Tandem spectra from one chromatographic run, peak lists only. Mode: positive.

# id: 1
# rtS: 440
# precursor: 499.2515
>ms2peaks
* 499.259   34
* 497.275   41
* 369.188   27
* 367.175   28
* 325.164   37
* 309.133   39
* 295.151   50
* 267.121   43
* 255.121   65
* 251.129   42
* 239.124   25
* 237.110   89
* 235.130   43
* 223.095   70
* 209.077   41
* 197.078   51
* 195.101   62
* 193.084   74
* 183.064   30
* 181.084   91
* 179.105   43
* 179.070   37
* 177.089   49
* 165.051   27
* 163.075   34
* 137.056   44
* 123.042   100
* 121.063   45

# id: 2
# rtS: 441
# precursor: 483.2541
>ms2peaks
* 481.277   43
* 481.241   32
* 351.176   49
* 323.145   36
* 295.152   59
* 293.175   72
* 281.141   32
* 267.122   60
* 265.108   31
* 255.120   44
* 237.110   65
* 235.130   50
* 223.096   49
* 209.114   35
* 209.081   76
* 197.077   54
* 195.099   48
* 193.085   71
* 183.062   57
* 181.085   72
* 179.106   34
* 179.068   51
* 177.089   40
* 165.053   34
* 137.057   47
* 123.041   100
* 122.098   40
* 121.065   37

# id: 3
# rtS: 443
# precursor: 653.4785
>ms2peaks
* 653.484   100
* 651.514   3
* 373.236   12
* 369.190   3
* 351.179   4
* 351.142   3
* 349.197   3
* 341.157   3
* 329.158   3
* 318.213   3
* 317.209   14
* 311.146   3
* 309.173   3
* 295.153   3
* 293.139   4
* 277.140   3
* 267.120   3
* 265.105   3
* 255.121   3
* 237.110   6
* 235.129   3
* 223.096   6
* 209.079   5
* 193.084   3
* 181.085   6
* 137.058   4
* 123.042   9
* 121.064   3

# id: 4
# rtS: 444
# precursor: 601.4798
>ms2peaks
* 601.479   100
* 599.464   26
* 341.161   7
* 329.158   20
* 327.143   4
* 325.162   4
* 322.244   6
* 321.243   17
* 317.211   4
* 313.164   10
* 295.156   7
* 281.133   4
* 267.121   6
* 265.105   5
* 255.120   9
* 237.113   6
* 223.096   4
* 209.079   9
* 197.078   13
* 195.100   9
* 193.083   5
* 183.063   4
* 181.085   11
* 179.070   5
* 165.053   6
* 163.072   4
* 137.058   10
* 123.042   19

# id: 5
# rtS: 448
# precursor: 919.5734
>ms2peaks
* 919.574   100
* 917.611   1
* 916.604   1
* 915.602   1
* 865.515   1
* 864.523   1
* 863.512   2
* 601.483   2
* 471.225   1
* 342.161   1
* 341.157   2
* 339.146   1
* 255.120   1
* 237.109   1
* 223.093   1
* 211.092   1
* 209.079   1
* 197.079   1
* 181.081   1
* 179.066   1
* 123.042   1

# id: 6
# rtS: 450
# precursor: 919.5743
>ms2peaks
* 919.575   100
* 917.609   2
* 916.611   3
* 915.603   1
* 864.508   1
* 863.509   2
* 601.478   1
* 341.157   1
* 313.277   1
* 279.156   1
* 266.149   1
* 255.123   1
* 253.108   1
* 237.109   1
* 197.078   1
* 137.058   1
* 123.043   1

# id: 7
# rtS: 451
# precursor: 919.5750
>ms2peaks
* 919.574   100
* 917.611   3
* 917.455   1
* 916.608   5
* 915.608   1
* 864.515   1
* 863.515   3
* 499.256   1
* 457.220   1
* 441.221   1
* 378.194   1
* 353.154   1
* 341.163   1
* 323.160   1
* 313.277   1
* 295.154   1
* 279.155   1
* 267.122   1
* 266.150   1
* 255.121   1
* 253.106   1
* 237.111   1
* 211.097   1
* 195.101   1
* 123.042   1

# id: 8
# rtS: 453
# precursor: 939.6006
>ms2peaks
* 939.605   100
* 937.519   10
* 683.371   10
* 675.458   8
* 471.224   8
* 461.237   8
* 385.188   16
* 373.201   7
* 349.197   7
* 329.163   8
* 323.155   7
* 307.156   8
* 295.154   18
* 269.135   13
* 255.124   18
* 251.126   8
* 239.127   8
* 237.111   8
* 235.130   7
* 209.075   9
* 203.102   8
* 197.081   13
* 195.101   7
* 193.086   7
* 181.086   7
* 179.067   8
* 125.017   7
* 123.041   7

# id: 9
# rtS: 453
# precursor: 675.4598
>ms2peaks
* 675.459   45
* 396.224   24
* 395.220   100
* 294.156   4
* 293.152   24

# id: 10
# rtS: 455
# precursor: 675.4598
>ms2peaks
* 675.461   43
* 397.234   16
* 396.223   24
* 395.220   100
* 294.156   6
* 293.152   28

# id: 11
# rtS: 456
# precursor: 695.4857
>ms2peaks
* 695.486   100
* 633.490   1
* 595.421   1
* 594.421   7
* 593.418   22
* 415.231   1
* 414.235   3
* 413.230   11
* 369.191   1
* 353.201   1
* 351.233   2
* 341.157   1
* 329.158   1
* 313.176   1
* 311.164   6
* 295.164   2
* 277.140   1
* 255.122   2
* 237.112   1
* 209.081   2
* 195.099   1
* 193.083   1
* 137.059   2
* 123.042   2

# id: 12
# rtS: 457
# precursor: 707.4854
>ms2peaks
* 707.486   100
* 705.337   6
* 606.423   11
* 605.419   36
* 427.249   11
* 403.196   7
* 387.197   6
* 385.185   6
* 349.190   6
* 341.159   7
* 329.159   12
* 311.146   6
* 307.149   8
* 295.159   8
* 293.137   7
* 255.122   10
* 237.110   8
* 235.129   6
* 209.078   10
* 207.102   6
* 197.079   6
* 195.099   12
* 193.085   6
* 183.062   9
* 181.082   10
* 177.091   6
* 137.060   13
* 123.042   22

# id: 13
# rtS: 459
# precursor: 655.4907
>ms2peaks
* 655.491   100
* 381.188   2
* 376.254   12
* 375.252   50
* 369.190   3
* 351.177   3
* 341.161   3
* 337.276   2
* 329.156   4
* 325.163   3
* 320.231   2
* 319.227   12
* 313.163   3
* 311.150   2
* 295.154   4
* 255.120   4
* 253.111   2
* 237.110   4
* 223.095   2
* 221.116   4
* 209.078   5
* 197.078   4
* 195.101   5
* 193.085   3
* 181.083   4
* 179.106   3
* 137.058   4
* 123.043   6

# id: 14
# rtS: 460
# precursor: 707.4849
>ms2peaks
* 707.485   100
* 705.324   2
* 607.428   3
* 606.420   10
* 605.419   20
* 427.247   13
* 403.196   2
* 387.203   3
* 329.157   3
* 326.180   3
* 325.175   12
* 313.161   3
* 293.136   2
* 255.120   5
* 237.109   3
* 235.135   2
* 223.092   3
* 211.093   2
* 209.078   3
* 197.078   2
* 195.099   3
* 193.082   2
* 183.065   2
* 181.082   3
* 179.068   2
* 165.054   2
* 137.058   2
* 123.042   5

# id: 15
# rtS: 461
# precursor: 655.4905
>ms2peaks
* 655.489   100
* 653.392   3
* 385.186   3
* 376.256   7
* 375.251   35
* 369.188   3
* 367.173   3
* 341.159   3
* 329.159   3
* 325.160   3
* 319.224   11
* 313.162   3
* 311.151   3
* 295.153   3
* 295.118   3
* 267.124   3
* 255.119   3
* 253.143   3
* 237.113   4
* 223.095   3
* 211.095   3
* 209.077   5
* 197.079   4
* 195.099   4
* 181.085   4
* 165.052   3
* 137.058   5
* 123.042   7

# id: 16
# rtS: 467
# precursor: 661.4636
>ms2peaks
* 661.464   100
* 659.507   9
* 658.502   14
* 602.449   7
* 601.443   19
* 550.342   3
* 549.339   12
* 546.377   2
* 490.324   3
* 489.319   11
* 437.213   3
* 377.191   4
* 341.157   2
* 329.160   3
* 325.162   2
* 267.120   2
* 255.120   3
* 243.086   2
* 226.081   2
* 225.076   29
* 207.066   6
* 197.081   4
* 183.064   2
* 181.085   2
* 179.069   5
* 161.060   2
* 137.058   3
* 123.041   4

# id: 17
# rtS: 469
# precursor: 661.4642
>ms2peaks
* 661.463   100
* 659.507   24
* 658.503   28
* 602.444   5
* 601.446   11
* 549.340   10
* 546.379   6
* 490.322   6
* 489.317   9
* 387.200   6
* 377.198   5
* 369.182   5
* 363.179   5
* 341.156   9
* 329.157   14
* 313.162   5
* 255.122   6
* 226.079   6
* 225.076   42
* 223.096   6
* 209.078   5
* 207.067   8
* 197.078   13
* 195.099   6
* 193.085   6
* 181.085   10
* 179.070   6
* 123.043   11

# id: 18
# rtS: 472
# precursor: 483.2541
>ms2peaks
* 483.256   34
* 481.282   40
* 481.230   32
* 353.192   29
* 351.182   27
* 309.168   24
* 295.153   26
* 291.162   24
* 277.142   27
* 255.120   30
* 237.111   97
* 235.131   56
* 223.096   42
* 221.117   39
* 209.080   56
* 197.079   33
* 195.100   55
* 193.086   31
* 181.085   57
* 179.104   32
* 179.070   44
* 177.089   27
* 163.073   30
* 137.058   47
* 124.047   27
* 123.041   100
* 122.096   45
* 121.063   34

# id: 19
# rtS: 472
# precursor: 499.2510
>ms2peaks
* 499.248   25
* 497.271   33
* 309.167   25
* 295.155   25
* 283.114   24
* 267.121   37
* 255.120   58
* 253.146   24
* 253.105   40
* 251.124   31
* 237.109   68
* 235.128   41
* 223.096   30
* 221.113   28
* 211.096   23
* 209.079   41
* 197.078   39
* 195.100   38
* 193.081   30
* 181.083   100
* 179.104   33
* 179.067   35
* 177.087   28
* 165.052   32
* 163.072   23
* 137.059   36
* 123.042   88
* 121.063   30

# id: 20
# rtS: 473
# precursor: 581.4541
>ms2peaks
* 581.450   19
* 579.315   13
* 341.160   12
* 339.147   14
* 329.155   19
* 325.158   14
* 323.149   16
* 311.147   23
* 303.229   51
* 302.219   25
* 301.215   100
* 295.154   26
* 295.118   18
* 291.159   14
* 279.157   15
* 279.122   15
* 267.123   14
* 251.127   16
* 237.111   28
* 235.132   18
* 223.096   27
* 221.117   17
* 209.076   26
* 195.103   19
* 193.085   17
* 181.086   25
* 177.086   17
* 123.042   35

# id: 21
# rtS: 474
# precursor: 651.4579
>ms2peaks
* 651.459   35
* 397.225   4
* 396.223   26
* 395.219   100
* 294.155   5
* 293.152   26

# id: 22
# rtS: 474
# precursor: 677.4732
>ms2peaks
* 677.474   83
* 575.406   7
* 398.239   26
* 397.235   100
* 396.223   16
* 395.219   61
* 296.169   5
* 295.167   24
* 293.152   13

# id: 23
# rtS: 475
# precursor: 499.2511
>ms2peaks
* 499.254   29
* 497.269   34
* 425.217   19
* 353.196   20
* 325.165   21
* 309.165   18
* 295.150   38
* 267.124   29
* 255.121   39
* 253.145   22
* 251.126   28
* 237.108   51
* 223.095   42
* 221.116   19
* 209.080   49
* 197.080   42
* 195.102   46
* 193.083   30
* 183.063   28
* 181.084   84
* 179.104   23
* 179.068   17
* 165.054   25
* 163.071   20
* 137.058   37
* 123.042   100
* 122.098   22
* 121.063   30

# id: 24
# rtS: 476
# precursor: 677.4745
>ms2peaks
* 677.475   50
* 398.238   5
* 397.234   22
* 396.223   26
* 395.220   100
* 295.167   5
* 294.155   5
* 293.152   24

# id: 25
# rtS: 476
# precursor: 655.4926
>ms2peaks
* 396.223   8
* 341.156   6
* 273.185   9
* 271.170   34
* 255.121   7
* 254.163   6
* 253.160   20
* 237.111   8
* 235.148   17
* 225.164   23
* 211.148   31
* 209.132   9
* 209.079   7
* 197.131   7
* 197.078   6
* 187.147   6
* 186.137   10
* 185.133   93
* 183.118   9
* 181.084   6
* 160.122   11
* 159.117   100
* 157.101   10
* 145.101   11
* 143.086   8
* 137.057   8
* 125.060   6
* 123.042   11

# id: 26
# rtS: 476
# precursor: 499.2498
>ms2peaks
* 499.253   25
* 369.197   22
* 367.171   18
* 311.146   22
* 309.166   21
* 295.154   33
* 269.138   18
* 255.121   29
* 253.141   28
* 253.105   33
* 251.127   50
* 239.125   18
* 237.109   41
* 223.094   44
* 221.116   19
* 219.098   19
* 209.079   43
* 197.081   41
* 195.098   52
* 183.062   36
* 181.084   64
* 179.104   19
* 179.068   42
* 177.091   33
* 139.073   21
* 137.058   40
* 123.042   100
* 121.064   27

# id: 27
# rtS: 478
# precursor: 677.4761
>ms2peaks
* 677.475   41
* 397.233   13
* 396.224   23
* 395.220   100
* 294.155   4
* 293.153   25

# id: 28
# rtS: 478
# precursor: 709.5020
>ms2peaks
* 709.503   100
* 707.493   3
* 609.440   3
* 608.434   14
* 607.433   33
* 427.245   4
* 391.247   2
* 385.184   2
* 381.194   1
* 369.192   2
* 351.180   2
* 349.199   1
* 329.155   1
* 325.172   2
* 281.136   1
* 255.123   2
* 253.105   1
* 223.094   2
* 209.080   2
* 197.081   2
* 195.101   3
* 181.084   3
* 137.056   2
* 123.041   4

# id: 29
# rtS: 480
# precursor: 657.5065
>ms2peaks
* 657.508   100
* 655.568   3
* 655.336   3
* 385.190   3
* 378.270   3
* 377.268   6
* 353.155   3
* 341.159   5
* 339.145   3
* 329.160   5
* 327.143   3
* 325.164   3
* 321.241   8
* 313.161   3
* 311.146   2
* 295.153   3
* 267.119   3
* 255.122   5
* 237.113   5
* 209.079   6
* 207.098   3
* 197.080   4
* 195.101   5
* 183.064   3
* 181.084   5
* 179.069   3
* 137.058   4
* 123.042   7

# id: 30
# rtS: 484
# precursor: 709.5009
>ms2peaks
* 709.501   100
* 707.499   1
* 609.441   2
* 608.437   10
* 607.434   22
* 429.261   2
* 428.250   3
* 427.246   7
* 409.233   2
* 381.190   1
* 329.157   1
* 327.192   3
* 326.184   2
* 325.177   9
* 255.121   1
* 253.105   1
* 237.111   1
* 223.092   1
* 209.081   2
* 197.080   1
* 181.086   2
* 179.069   1
* 137.059   1
* 123.042   2

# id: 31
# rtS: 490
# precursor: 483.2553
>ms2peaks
* 483.261   44
* 481.260   32
* 353.194   34
* 351.179   25
* 295.155   26
* 291.159   24
* 267.120   25
* 265.109   24
* 251.128   27
* 249.113   21
* 237.111   85
* 235.134   29
* 224.100   22
* 223.091   39
* 221.116   26
* 209.080   61
* 195.102   34
* 193.084   46
* 181.084   74
* 179.068   48
* 177.089   19
* 165.053   25
* 164.082   33
* 163.074   32
* 137.057   27
* 123.042   100
* 122.097   27
* 121.063   37

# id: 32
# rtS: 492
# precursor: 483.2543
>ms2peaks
* 483.256   55
* 481.250   30
* 335.187   26
* 295.152   59
* 293.136   34
* 291.157   29
* 267.123   27
* 265.105   25
* 255.121   31
* 253.108   29
* 251.128   41
* 251.090   28
* 237.110   70
* 235.130   61
* 223.096   39
* 221.114   29
* 221.082   26
* 209.082   66
* 197.083   29
* 195.101   82
* 193.086   36
* 181.085   56
* 179.069   25
* 177.088   27
* 137.058   35
* 123.043   100
* 122.098   32
* 121.062   33

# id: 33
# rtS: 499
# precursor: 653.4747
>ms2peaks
* 653.476   40
* 398.239   23
* 397.236   100
* 296.171   6
* 295.167   28

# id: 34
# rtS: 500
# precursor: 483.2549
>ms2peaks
* 481.272   36
* 353.195   25
* 351.177   47
* 295.150   53
* 293.141   33
* 267.122   44
* 255.117   26
* 251.126   44
* 237.111   66
* 235.129   34
* 235.099   26
* 223.097   48
* 221.115   40
* 209.078   50
* 197.079   27
* 195.100   70
* 193.088   26
* 183.062   29
* 181.085   68
* 179.068   32
* 177.088   29
* 165.052   27
* 164.082   25
* 138.066   26
* 137.058   43
* 123.042   100
* 122.096   55
* 121.062   26

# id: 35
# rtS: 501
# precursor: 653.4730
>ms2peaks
* 653.474   41
* 398.238   27
* 397.235   100
* 296.171   7
* 295.166   29

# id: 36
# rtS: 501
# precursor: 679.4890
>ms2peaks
* 679.489   52
* 577.422   4
* 398.239   26
* 397.235   100
* 296.170   4
* 295.167   24

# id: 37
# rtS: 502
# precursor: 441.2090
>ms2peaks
* 439.231   24
* 311.146   14
* 309.129   21
* 295.147   20
* 267.120   21
* 255.119   35
* 251.125   22
* 251.094   17
* 239.092   17
* 237.145   18
* 237.110   50
* 223.094   27
* 221.115   16
* 209.078   37
* 197.081   23
* 195.100   23
* 193.085   28
* 183.062   18
* 181.085   54
* 179.104   18
* 179.068   23
* 177.088   15
* 164.081   17
* 163.074   20
* 137.056   21
* 125.023   16
* 123.042   100
* 121.063   23

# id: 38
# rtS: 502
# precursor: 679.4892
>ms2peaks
* 679.490   46
* 398.239   26
* 397.235   100
* 296.170   4
* 295.167   25

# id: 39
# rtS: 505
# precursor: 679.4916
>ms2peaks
* 679.491   56
* 677.476   6
* 398.239   9
* 397.234   27
* 396.226   27
* 395.221   100
* 381.188   5
* 323.148   8
* 295.161   6
* 294.159   5
* 293.152   25
* 255.119   5
* 237.110   5
* 209.079   5
* 197.077   5
* 181.085   4
* 123.042   7

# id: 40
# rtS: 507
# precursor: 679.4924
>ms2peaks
* 679.491   82
* 677.478   22
* 397.234   44
* 396.222   46
* 395.220   100
* 381.186   10
* 363.213   10
* 361.201   9
* 349.166   9
* 341.154   9
* 329.155   17
* 325.161   12
* 323.144   12
* 311.145   12
* 295.167   13
* 295.118   9
* 293.153   33
* 277.182   10
* 255.122   10
* 237.111   31
* 235.130   13
* 223.097   20
* 209.079   21
* 207.100   10
* 197.081   18
* 181.086   18
* 137.058   16
* 123.043   36

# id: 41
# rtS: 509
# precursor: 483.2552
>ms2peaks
* 483.253   35
* 481.278   21
* 481.243   23
* 351.175   19
* 295.154   42
* 293.135   20
* 291.156   21
* 279.122   18
* 277.144   27
* 267.124   26
* 255.123   17
* 253.106   22
* 251.126   25
* 239.089   19
* 237.108   58
* 235.132   29
* 223.095   50
* 209.078   45
* 195.102   47
* 193.086   22
* 181.084   69
* 179.107   32
* 179.067   27
* 165.053   22
* 163.070   23
* 137.058   44
* 123.041   100
* 121.062   27

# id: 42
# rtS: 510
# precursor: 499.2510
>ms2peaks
* 499.251   31
* 497.272   26
* 369.189   18
* 309.168   20
* 307.158   19
* 297.129   20
* 295.150   30
* 267.121   28
* 255.121   51
* 253.140   22
* 253.106   39
* 237.111   58
* 235.129   21
* 223.096   47
* 221.113   18
* 209.078   29
* 197.079   40
* 195.098   37
* 183.062   22
* 182.089   20
* 181.084   100
* 179.105   34
* 179.068   35
* 177.088   18
* 163.073   18
* 137.058   39
* 123.042   75
* 121.063   27

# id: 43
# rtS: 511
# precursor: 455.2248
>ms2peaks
* 455.229   49
* 453.250   24
* 453.206   25
* 325.165   22
* 283.114   18
* 269.138   31
* 267.120   71
* 265.105   35
* 253.104   24
* 251.125   45
* 237.112   48
* 235.139   26
* 223.095   45
* 209.079   79
* 197.081   34
* 195.099   37
* 193.083   42
* 183.063   36
* 181.083   65
* 179.069   26
* 165.053   35
* 163.073   20
* 155.067   23
* 139.072   18
* 137.059   43
* 123.042   100
* 121.062   22
* 111.005   20

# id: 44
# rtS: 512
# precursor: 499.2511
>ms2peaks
* 499.256   21
* 497.276   23
* 497.247   22
* 367.176   33
* 325.161   22
* 309.171   32
* 295.152   47
* 255.123   50
* 253.104   21
* 251.126   46
* 251.087   32
* 239.127   21
* 237.111   50
* 235.136   24
* 223.094   29
* 211.095   32
* 209.117   21
* 209.080   55
* 197.079   31
* 195.102   45
* 193.085   34
* 181.085   80
* 179.068   50
* 163.075   26
* 138.066   20
* 137.058   42
* 123.041   100
* 121.063   41

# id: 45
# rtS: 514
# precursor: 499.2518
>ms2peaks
* 499.254   34
* 497.279   34
* 497.242   40
* 369.188   22
* 309.168   24
* 295.153   36
* 293.174   30
* 293.136   22
* 267.120   36
* 255.120   65
* 253.141   25
* 251.129   34
* 237.110   97
* 235.133   21
* 223.094   47
* 209.078   64
* 197.080   36
* 195.098   38
* 193.122   22
* 193.084   27
* 183.063   28
* 181.083   100
* 179.107   35
* 179.067   30
* 177.091   31
* 137.058   73
* 123.042   98
* 121.062   26

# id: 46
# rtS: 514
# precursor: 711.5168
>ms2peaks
* 711.514   100
* 610.453   14
* 609.451   29
* 429.260   11
* 425.219   7
* 397.185   6
* 381.183   8
* 369.186   12
* 353.196   6
* 353.156   6
* 351.180   6
* 327.197   16
* 313.168   9
* 295.149   9
* 267.124   5
* 255.123   10
* 253.139   6
* 251.126   6
* 237.111   13
* 223.096   9
* 221.116   6
* 211.095   5
* 209.079   12
* 195.099   11
* 183.060   7
* 181.087   10
* 137.058   12
* 123.041   25

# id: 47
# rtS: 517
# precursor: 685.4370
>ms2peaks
* 685.437   100

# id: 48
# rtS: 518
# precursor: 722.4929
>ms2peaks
* 686.441   21
* 685.437   100
* 663.456   7
* 607.393   11
* 552.334   4
* 551.331   13
* 495.268   12

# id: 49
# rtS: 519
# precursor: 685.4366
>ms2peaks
* 685.437   100

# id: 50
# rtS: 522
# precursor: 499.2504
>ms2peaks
* 497.273   24
* 497.238   27
* 369.189   18
* 325.166   16
* 309.168   21
* 295.150   34
* 283.117   20
* 267.126   17
* 255.121   33
* 253.140   22
* 253.106   23
* 251.126   28
* 249.114   19
* 239.127   17
* 239.089   17
* 237.112   43
* 235.133   19
* 223.094   22
* 221.116   27
* 209.078   38
* 197.079   35
* 195.098   26
* 193.090   15
* 181.084   85
* 179.069   41
* 163.076   16
* 137.057   48
* 123.043   100

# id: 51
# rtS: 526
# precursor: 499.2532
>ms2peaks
* 499.259   37
* 497.267   24
* 369.192   23
* 311.146   17
* 309.168   36
* 307.153   17
* 295.151   42
* 277.146   17
* 255.121   50
* 253.141   23
* 251.126   35
* 239.128   24
* 239.092   21
* 237.111   52
* 235.131   33
* 225.073   17
* 223.096   17
* 209.080   31
* 197.080   41
* 195.099   34
* 193.084   36
* 183.065   23
* 181.084   76
* 179.107   25
* 179.068   17
* 137.058   40
* 123.043   100
* 121.062   22

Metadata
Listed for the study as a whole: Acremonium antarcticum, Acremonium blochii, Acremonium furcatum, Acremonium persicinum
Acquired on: impact HD
Preparation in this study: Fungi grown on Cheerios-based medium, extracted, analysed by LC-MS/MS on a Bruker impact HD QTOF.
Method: LC-MS/MS, Bruker impact HD
Medium: Cheerios-based medium
Study: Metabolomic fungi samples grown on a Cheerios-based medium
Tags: Metabolomic, fungi, Microbes, Cheerios
